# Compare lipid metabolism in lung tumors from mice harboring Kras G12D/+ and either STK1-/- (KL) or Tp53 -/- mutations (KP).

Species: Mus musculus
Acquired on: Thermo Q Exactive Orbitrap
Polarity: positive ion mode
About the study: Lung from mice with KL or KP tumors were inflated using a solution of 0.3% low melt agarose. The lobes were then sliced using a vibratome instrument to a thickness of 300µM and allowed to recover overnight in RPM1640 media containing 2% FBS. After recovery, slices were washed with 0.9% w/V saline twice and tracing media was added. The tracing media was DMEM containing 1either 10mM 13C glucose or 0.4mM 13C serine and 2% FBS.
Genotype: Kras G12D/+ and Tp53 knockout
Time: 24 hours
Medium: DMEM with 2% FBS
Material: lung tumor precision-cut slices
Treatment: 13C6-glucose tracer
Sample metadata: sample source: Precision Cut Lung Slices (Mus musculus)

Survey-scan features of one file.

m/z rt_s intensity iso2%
1521.086 699 1.1e6 -
765.583 699 1.1e6 -
1483.093 699 1.0e6 -
1491.109 700 7.5e6 45
664.490 700 5.6e6 -
794.589 700 5.3e6 -
1496.086 700 3.3e6 39
800.610 700 2.6e6 -
691.546 700 2.2e6 -
737.587 700 2.0e6 -
880.585 700 1.6e6 -
1263.830 700 1.2e6 -
900.800 700 9.6e5 -
918.604 700 9.3e5 -
932.846 700 8.8e5 -
905.593 700 8.4e5 -
1508.167 700 8.0e5 -
1512.099 700 4.1e6 -
777.563 700 3.1e6 -
641.302 700 2.2e6 -
704.522 700 1.8e6 -
920.769 700 1.7e6 -
769.596 700 1.6e6 101
726.506 700 1.5e6 -
929.835 700 1.3e6 -
1580.111 700 1.1e6 -
1629.966 700 1.1e6 -
802.559 700 8.1e5 -
767.531 701 5.0e6 -
657.234 701 2.8e6 -
631.565 701 2.5e6 -
678.543 701 1.6e6 -
818.569 701 1.3e6 -
551.503 701 7.9e5 -
971.787 701 7.8e5 -
543.547 701 8.6e6 7
740.557 701 6.6e6 -
1519.130 701 2.5e6 -
702.506 701 1.5e6 -
524.530 701 1.3e6 -
1479.106 701 1.2e6 -
1566.129 701 1.1e6 -
1471.055 701 9.0e5 -
1544.130 701 8.6e5 -
1564.126 701 7.4e5 -
743.531 702 5.9e6 -
908.621 702 1.2e6 -
1476.093 702 1.1e6 -
788.559 702 9.6e5 -
1545.090 702 8.5e5 -
714.542 702 3.3e6 -
672.495 702 2.6e6 -
1428.041 702 1.6e6 59
1470.193 702 1.1e6 -
755.629 703 8.1e6 94
753.623 703 6.4e6 -
759.643 703 6.3e6 80
536.503 703 5.3e6 -
754.626 703 5.2e6 -
1484.166 703 4.5e6 55
1525.113 703 3.4e6 -
795.573 703 2.2e6 62
1527.119 703 1.7e6 -
729.525 703 8.3e5 -
1522.104 703 8.3e6 45
1435.120 703 3.3e6 -
763.657 703 2.2e6 -
1472.068 703 1.8e6 -
699.513 703 1.3e6 -
765.664 703 1.0e6 -
925.804 703 9.1e5 -
1491.188 704 3.0e6 74
715.623 705 1.3e6 -
859.594 705 1.1e6 -
1478.101 705 8.1e5 -
719.638 705 7.6e5 -
1489.181 705 2.8e6 -
757.542 705 2.5e6 -
698.512 705 2.4e6 -
732.763 705 9.1e5 -
701.543 706 2.0e6 -
856.584 706 1.6e6 -
770.509 706 1.6e6 -
702.546 706 1.5e6 -
717.630 706 1.4e6 -
713.617 706 1.3e6 -
1422.052 707 8.0e6 52
770.569 707 3.5e6 -
773.578 707 2.9e6 -
924.800 707 1.6e6 -
746.511 707 1.5e6 -
707.563 707 9.3e5 -
728.522 707 7.2e5 -
549.487 707 1.7e6 -
703.549 707 1.6e6 -
708.608 707 1.6e6 -
699.537 707 1.3e6 -
920.769 707 1.2e6 -
693.516 708 8.4e6 -
766.574 708 4.6e6 -
